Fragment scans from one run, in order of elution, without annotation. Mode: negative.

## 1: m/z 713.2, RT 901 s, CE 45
strong (>30%): 669.2 713.2
medium (5-30%): 112.0 114.1 118.3 136.2 160.6 225.2 283.3 319.3 475.8 611.8 663.9 697.7

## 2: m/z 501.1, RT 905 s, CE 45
strong (>30%): 100.8 103.5 110.6 125.5 156.4 169.9 174.5 187.4 192.8 196.3 283.7 298.1 427.8 501.1

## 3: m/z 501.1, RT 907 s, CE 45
strong (>30%): 501.1
medium (5-30%): 101.1 107.7 120.0 147.6 157.9 167.3 168.0 194.1 235.1 318.7 382.3

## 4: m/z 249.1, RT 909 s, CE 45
strong (>30%): 101.2 194.7 201.9 249.1

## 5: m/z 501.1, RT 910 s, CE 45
strong (>30%): 501.1
medium (5-30%): 109.1 114.7 171.2 172.2 205.7 346.4 362.9

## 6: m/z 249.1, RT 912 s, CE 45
strong (>30%): 119.3 147.4 153.8 170.3 191.3 191.3 207.8 208.4 229.8 232.8 244.7 247.3

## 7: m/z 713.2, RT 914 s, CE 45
strong (>30%): 669.2 713.2
medium (5-30%): 123.7 125.1 128.2 167.4 183.0 206.1 306.7 347.7 361.5 447.6 510.3 660.6

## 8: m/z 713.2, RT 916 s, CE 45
strong (>30%): 713.2
medium (5-30%): 101.7 101.8 103.0 107.6 134.9 142.0 191.7 215.5 255.3 307.9 325.0 476.1 669.2

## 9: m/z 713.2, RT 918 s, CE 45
strong (>30%): 713.2
medium (5-30%): 100.3 116.1 122.5 127.1 132.5 136.1 163.2 222.8 253.3 310.6 455.0 461.2 505.8

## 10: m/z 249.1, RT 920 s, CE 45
strong (>30%): 138.3 138.7 160.8 166.6 179.6 198.7

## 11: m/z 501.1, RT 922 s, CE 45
strong (>30%): 501.1
medium (5-30%): 101.1 141.3 143.8 144.2 157.7 199.1 204.5 358.6

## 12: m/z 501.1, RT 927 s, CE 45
strong (>30%): 501.1
medium (5-30%): 127.1 145.5 174.7 182.5 197.3 254.7 254.9 256.0 337.2 368.7 454.2 477.7

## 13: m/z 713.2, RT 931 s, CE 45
strong (>30%): 669.2 670.2 713.2
medium (5-30%): 106.2 107.9 118.2 134.9 228.7 270.5 275.0 292.0 333.9 370.0 391.6

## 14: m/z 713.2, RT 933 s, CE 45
strong (>30%): 669.2 713.2
medium (5-30%): 106.3 120.1 126.3 128.7 131.6 201.8 278.5 310.2 399.2 404.2 489.1 590.8

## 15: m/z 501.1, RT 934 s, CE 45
strong (>30%): 103.2 110.4 123.0 131.1 150.4 158.2 217.2 269.0 288.0 325.8 376.3 441.3 446.2 501.1

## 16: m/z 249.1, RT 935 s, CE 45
strong (>30%): 102.4 102.4 121.7 125.6 137.1 177.3 212.5 244.4 246.6 249.1

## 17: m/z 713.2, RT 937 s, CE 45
strong (>30%): 669.2 713.2
medium (5-30%): 107.5 109.2 113.9 114.8 150.0 164.3 178.8 230.8 311.6 401.4 635.4 674.9

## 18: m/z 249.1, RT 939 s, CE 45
strong (>30%): 104.2 114.7 117.8 142.3 152.1 184.5 192.4

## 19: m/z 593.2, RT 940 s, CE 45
strong (>30%): 106.0 114.6 116.9 117.3 124.5 144.2 148.8 161.8 168.9 171.0 179.2 331.9 510.3 593.2

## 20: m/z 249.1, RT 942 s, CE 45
strong (>30%): 104.1 111.2 120.4 140.8 168.6 168.6 205.0 249.2

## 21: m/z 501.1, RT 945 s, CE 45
strong (>30%): 107.7 149.1 184.9 196.0 200.7 216.1 220.5 224.8 234.9 256.8 296.8 383.6 395.8 501.1

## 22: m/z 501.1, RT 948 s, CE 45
strong (>30%): 501.1
medium (5-30%): 100.0 101.4 109.1 136.5 166.9 173.0 187.5 273.2 312.4 429.3 436.2 444.1

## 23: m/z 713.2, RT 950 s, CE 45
strong (>30%): 350.9 371.3 380.9 454.6 536.3 607.7 669.2 713.2
medium (5-30%): 101.4 124.6 131.3 232.5 460.3 504.2

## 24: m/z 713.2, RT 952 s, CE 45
strong (>30%): 669.2 713.2
medium (5-30%): 137.9 150.2 182.0 226.0 235.0 238.6 252.1 436.8 478.2 564.7 577.8 643.4

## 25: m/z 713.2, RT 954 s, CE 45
strong (>30%): 669.2 713.2
medium (5-30%): 106.4 113.9 119.9 236.1 259.0 262.4 442.6 546.7 670.2

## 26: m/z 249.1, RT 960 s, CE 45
strong (>30%): 102.8 145.9 150.3 156.6 186.6 211.9 249.1 249.1 249.4

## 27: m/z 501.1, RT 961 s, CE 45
strong (>30%): 112.8 115.9 138.4 147.4 151.2 176.2 225.1 225.1 239.6 298.7 331.0 368.9 438.0 501.1

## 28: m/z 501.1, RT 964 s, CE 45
strong (>30%): 109.8 111.9 134.9 161.4 204.8 258.4 373.2 399.3 495.3 501.1
medium (5-30%): 212.1 388.4 410.4 433.5

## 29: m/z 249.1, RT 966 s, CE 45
strong (>30%): 100.4 110.9 117.4 131.6 151.8 154.8 171.2 207.8 218.8

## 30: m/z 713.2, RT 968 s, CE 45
strong (>30%): 669.2 713.2
medium (5-30%): 106.9 109.6 140.2 142.6 203.0 246.6 273.8 279.3 326.2 373.4 445.6 488.5

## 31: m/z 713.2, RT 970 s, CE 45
strong (>30%): 713.2
medium (5-30%): 103.5 120.9 130.5 172.7 198.5 207.3 217.7 221.0 239.7 267.0 424.1 666.2

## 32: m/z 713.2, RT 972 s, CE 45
strong (>30%): 669.2 713.2
medium (5-30%): 120.0 133.1 172.3 177.7 235.3 292.6 417.1 426.2 460.1 492.9 495.4 589.8

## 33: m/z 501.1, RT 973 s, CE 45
strong (>30%): 501.1
medium (5-30%): 101.9 102.8 103.5 115.6 116.5 144.5 178.5 227.6 232.1 351.9 387.0 448.3 493.0

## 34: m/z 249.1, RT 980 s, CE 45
strong (>30%): 118.9 121.3 123.4 135.1 140.8 146.9 149.1 161.6 173.1 206.9 226.9 249.2

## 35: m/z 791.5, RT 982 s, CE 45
strong (>30%): 106.6 153.2 170.5 199.9 232.2 290.9 310.4 359.5 464.9 631.1 696.7 734.8 789.2 791.5

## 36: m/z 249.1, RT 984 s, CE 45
strong (>30%): 105.7 135.1 159.6 161.9 175.4

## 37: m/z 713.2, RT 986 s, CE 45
strong (>30%): 713.2
medium (5-30%): 120.6 128.8 147.4 206.9 285.5 371.1 415.7 430.1 431.1 574.9

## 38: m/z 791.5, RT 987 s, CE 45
strong (>30%): 158.9 167.5 168.1 246.0 270.1 565.5 789.2 791.2 791.5
medium (5-30%): 100.4 133.5 165.4 264.4 289.8

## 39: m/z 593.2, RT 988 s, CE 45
strong (>30%): 104.7 112.3 126.3 130.7 170.0 170.2 173.4 175.5 262.7 339.5 466.8 593.2

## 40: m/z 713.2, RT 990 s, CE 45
strong (>30%): 108.2 137.2 151.5 161.4 164.8 174.7 202.0 215.4 253.0 374.5 381.4 467.4 638.8 713.2

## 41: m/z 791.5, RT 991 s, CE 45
strong (>30%): 104.5 124.5 131.9 132.1 148.4 155.9 161.8 167.5 524.9 544.7 551.5 555.0 789.2 791.5

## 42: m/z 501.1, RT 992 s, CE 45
strong (>30%): 390.2 501.1
medium (5-30%): 111.9 125.8 138.2 138.6 140.8 142.2 175.0 235.0 238.5 296.1 311.6 423.0

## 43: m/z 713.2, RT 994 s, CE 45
strong (>30%): 164.8 173.2 208.6 458.9 589.9 669.2 713.2
medium (5-30%): 136.1 172.6 180.0 195.0 260.5 289.0 406.4

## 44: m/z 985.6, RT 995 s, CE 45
strong (>30%): 200.4 202.0 263.9 273.1 286.8 343.2 377.3 426.2 436.2 448.7 482.8 642.0 730.2 895.4

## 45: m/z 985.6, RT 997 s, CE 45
strong (>30%): 109.6 138.3 152.8 159.4 164.9 221.6 315.6 327.5 331.2 356.7 476.7 530.0 688.5 762.5

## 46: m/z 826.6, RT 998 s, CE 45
strong (>30%): 109.2 114.2 121.4 129.8 150.2 249.4 255.2 299.4 381.6 651.9 754.0 766.5

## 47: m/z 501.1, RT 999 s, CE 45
strong (>30%): 102.6 121.5 131.5 136.7 180.2 182.5 194.0 201.1 246.9 263.6 313.8 370.2 444.2 501.1

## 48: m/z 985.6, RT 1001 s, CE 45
strong (>30%): 110.8 129.7 223.0 257.4 286.6 365.4 424.1 806.4

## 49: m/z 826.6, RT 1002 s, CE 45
strong (>30%): 116.0 129.0 141.2 152.3 160.8 182.1 224.2 263.0 274.8 283.9 362.0 552.4 653.0 766.5

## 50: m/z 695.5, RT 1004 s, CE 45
strong (>30%): 279.2 695.5
medium (5-30%): 105.8 150.2 157.0 169.6 175.2 211.8 220.6 312.1 376.3 445.6 641.5 678.3

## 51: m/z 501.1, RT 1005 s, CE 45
strong (>30%): 501.1
medium (5-30%): 112.5 126.8 151.4 176.7 216.8 241.7 315.2 364.1 408.3

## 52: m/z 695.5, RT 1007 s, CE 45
strong (>30%): 415.2 695.5
medium (5-30%): 102.4 108.3 157.5 164.9 188.7 189.8 198.5 213.2 257.5 274.7 279.2 402.3

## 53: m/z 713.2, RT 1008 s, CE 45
strong (>30%): 713.2
medium (5-30%): 101.1 124.6 134.9 135.5 137.4 141.0 190.0 292.1 302.9 346.3 360.3 487.8 669.2

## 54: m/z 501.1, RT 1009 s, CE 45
strong (>30%): 501.1
medium (5-30%): 103.5 115.8 122.8 137.6 173.4 192.4 199.0 209.3 215.1 257.1 463.9

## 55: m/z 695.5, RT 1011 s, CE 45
strong (>30%): 279.2 695.5
medium (5-30%): 107.3 109.1 118.7 123.1 145.5 162.6 202.8 314.6 415.2 559.9 642.5 681.9

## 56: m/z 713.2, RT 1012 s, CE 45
strong (>30%): 669.2 713.2
medium (5-30%): 102.0 111.0 126.0 128.4 142.8 196.8 205.9 231.1 231.3 271.0 272.3 329.3

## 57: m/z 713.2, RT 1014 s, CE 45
strong (>30%): 245.4 669.2 713.2
medium (5-30%): 100.5 100.8 112.4 149.3 247.1 291.0 367.3 383.2 458.5 532.7 553.5

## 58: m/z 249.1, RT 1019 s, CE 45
strong (>30%): 111.7 125.0 174.9 227.9

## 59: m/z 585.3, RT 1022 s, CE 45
strong (>30%): 159.1 181.5 476.0
medium (5-30%): 122.1 125.2 135.7 137.9 151.4 166.6 168.1 295.2 316.5 518.6 522.0

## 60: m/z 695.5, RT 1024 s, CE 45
strong (>30%): 279.2 391.8 434.9 695.5
medium (5-30%): 143.2 161.1 205.0 210.2 212.5 212.5 265.7 482.1 584.5 668.4

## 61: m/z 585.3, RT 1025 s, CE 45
strong (>30%): 104.1 110.1 136.5 159.1 179.4 179.7 186.2 225.4 313.6 473.7 488.5 530.8 573.4 585.3

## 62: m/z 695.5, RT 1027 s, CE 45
strong (>30%): 695.5
medium (5-30%): 114.7 123.7 154.0 177.5 219.3 247.6 277.2 313.5 313.8 349.5 460.5 630.4 645.6

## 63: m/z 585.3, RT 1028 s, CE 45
strong (>30%): 111.9 159.1 191.4 299.2 585.3
medium (5-30%): 168.5 239.7

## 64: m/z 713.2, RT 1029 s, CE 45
strong (>30%): 713.2
medium (5-30%): 122.7 164.8 165.4 206.8 302.3 306.3 393.0 393.6 439.9 460.7 569.0 624.6 669.2

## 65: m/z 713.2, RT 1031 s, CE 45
strong (>30%): 669.2 713.2
medium (5-30%): 102.4 145.4 147.6 155.8 157.2 198.7 419.5 426.8 526.6 602.9 604.1 672.8

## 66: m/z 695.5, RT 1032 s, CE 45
strong (>30%): 101.5 115.3 115.7 122.4 135.5 138.0 148.0 161.2 196.3 259.3 333.3 370.5 415.2 695.5

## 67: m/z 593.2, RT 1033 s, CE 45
strong (>30%): 593.2
medium (5-30%): 114.1 127.3 156.8 174.5 313.0 332.5 389.1 420.2 511.3 532.8 573.3

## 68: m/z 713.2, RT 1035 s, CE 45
strong (>30%): 389.3 669.2 713.2
medium (5-30%): 102.0 107.1 114.2 178.1 210.8 220.9 311.5 350.8 379.3 405.2 558.6

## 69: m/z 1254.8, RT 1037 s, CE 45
strong (>30%): 108.6 148.9 218.5 251.9 292.1 403.7 491.8 591.3 605.2 704.4 798.1 922.8 1146.0 1249.0

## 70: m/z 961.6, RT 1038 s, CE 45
strong (>30%): 102.1 107.2 108.7 109.8 113.1 113.8 132.8 187.5 235.3 388.7 453.7 505.2 554.6 667.0

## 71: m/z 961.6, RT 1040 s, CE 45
strong (>30%): 125.4 143.7 151.2 193.6 193.6 196.0 221.6 226.5 304.3 313.1 729.7 830.7 878.4 940.0

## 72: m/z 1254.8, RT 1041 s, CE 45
strong (>30%): 139.2 156.8 167.1 202.1 243.3 279.7 323.0 353.9 429.8 508.6 1129.4 1143.5 1216.1 1229.3

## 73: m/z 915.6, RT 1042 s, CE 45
strong (>30%): 102.4 115.7 129.3 175.5 201.3 220.7 430.1 448.8 475.2 553.3 637.9 655.1 741.6 915.6

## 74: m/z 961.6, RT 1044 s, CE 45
strong (>30%): 119.4 122.3 136.7 159.2 169.9 180.4 186.2 187.1 251.1 252.0 257.9 271.5 497.3 720.1

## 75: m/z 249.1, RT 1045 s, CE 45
strong (>30%): 102.9 108.3 118.0 126.9 231.1

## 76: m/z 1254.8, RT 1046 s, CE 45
strong (>30%): 139.2 161.9 169.7 263.6 281.6 285.4 306.0 446.8 472.7 566.2 745.0 864.3 1009.3 1129.3

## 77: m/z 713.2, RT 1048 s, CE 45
strong (>30%): 564.7 669.2 713.2
medium (5-30%): 112.6 126.2 134.7 165.4 166.6 168.3 209.3 219.0 363.5 507.6 555.5

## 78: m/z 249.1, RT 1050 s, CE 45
strong (>30%): 107.2 116.2 173.7 183.1 190.2 202.6 225.9 226.8 247.5 249.1

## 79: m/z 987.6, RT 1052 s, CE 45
strong (>30%): 131.5 138.6 139.4 140.5 172.9 199.9 206.3 211.4 253.6 289.7 301.8 417.6 650.3 798.6

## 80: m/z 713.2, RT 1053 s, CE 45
strong (>30%): 669.2 713.2
medium (5-30%): 100.4 136.7 141.6 151.0 168.1 194.6 221.3 223.4 251.3 285.9 308.9 355.3

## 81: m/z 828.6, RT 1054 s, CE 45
strong (>30%): 173.4 216.4 257.5 279.2 369.3 394.5 421.6 500.2 522.0 570.0 579.7 593.2 768.5 801.5

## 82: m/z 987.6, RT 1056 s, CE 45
strong (>30%): 113.3 114.0 123.5 162.7 170.9 186.6 310.7 329.4 391.0 491.3 539.2 556.5 643.5 718.3

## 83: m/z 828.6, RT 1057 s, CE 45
strong (>30%): 102.4 106.1 120.1 124.2 154.3 163.5 218.0 259.3 259.9 288.5 527.7 688.3 768.6

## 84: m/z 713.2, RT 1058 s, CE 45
strong (>30%): 669.2 713.2
medium (5-30%): 105.4 116.8 129.6 138.5 186.7 201.7 227.4 312.5 437.8 464.0 554.0 698.4

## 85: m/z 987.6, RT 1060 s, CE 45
strong (>30%): 105.6 105.8 109.4 124.9 156.0 165.7 207.6 297.8 749.4 818.1 839.7 841.1 841.4 883.9

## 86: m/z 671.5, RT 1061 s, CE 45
strong (>30%): 112.1 145.6 162.0 175.6 229.7 379.8 410.0 424.5 426.9 484.2 508.2 516.0 558.2 671.5

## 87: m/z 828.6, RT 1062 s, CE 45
strong (>30%): 104.0 109.9 119.5 128.8 204.8 207.8 248.3 256.5 287.9 301.2 348.0 476.0 621.1 824.0

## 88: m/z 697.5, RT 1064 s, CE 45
strong (>30%): 279.2 697.5
medium (5-30%): 104.9 164.8 175.2 178.4 270.7 281.2 290.9 346.3 399.9 415.2 417.2 562.3

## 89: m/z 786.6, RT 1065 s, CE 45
strong (>30%): 109.0 116.7 126.4 141.5 146.8 226.4 242.9 318.8 418.9 439.4 470.1 544.0 636.1 687.8

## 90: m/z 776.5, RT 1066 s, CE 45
strong (>30%): 101.8 112.1 120.0 136.2 138.4 142.2 201.2 204.6 214.3 384.8 477.5 522.2

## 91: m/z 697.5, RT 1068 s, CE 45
strong (>30%): 279.2 697.5
medium (5-30%): 127.0 127.8 130.7 165.8 168.7 229.6 231.6 262.1 281.3 292.5 359.6 412.9

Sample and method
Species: Hevea spruceana
Instrument: Thermo LTQ XL
Method: negative mode, reversed phase C18
Material: latex
Sample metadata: chromatography: Reversed phase; CERI L-column3 C18 Metal-Free column (100 x 2mm, 2µm); species: H. spruceana
Dataset: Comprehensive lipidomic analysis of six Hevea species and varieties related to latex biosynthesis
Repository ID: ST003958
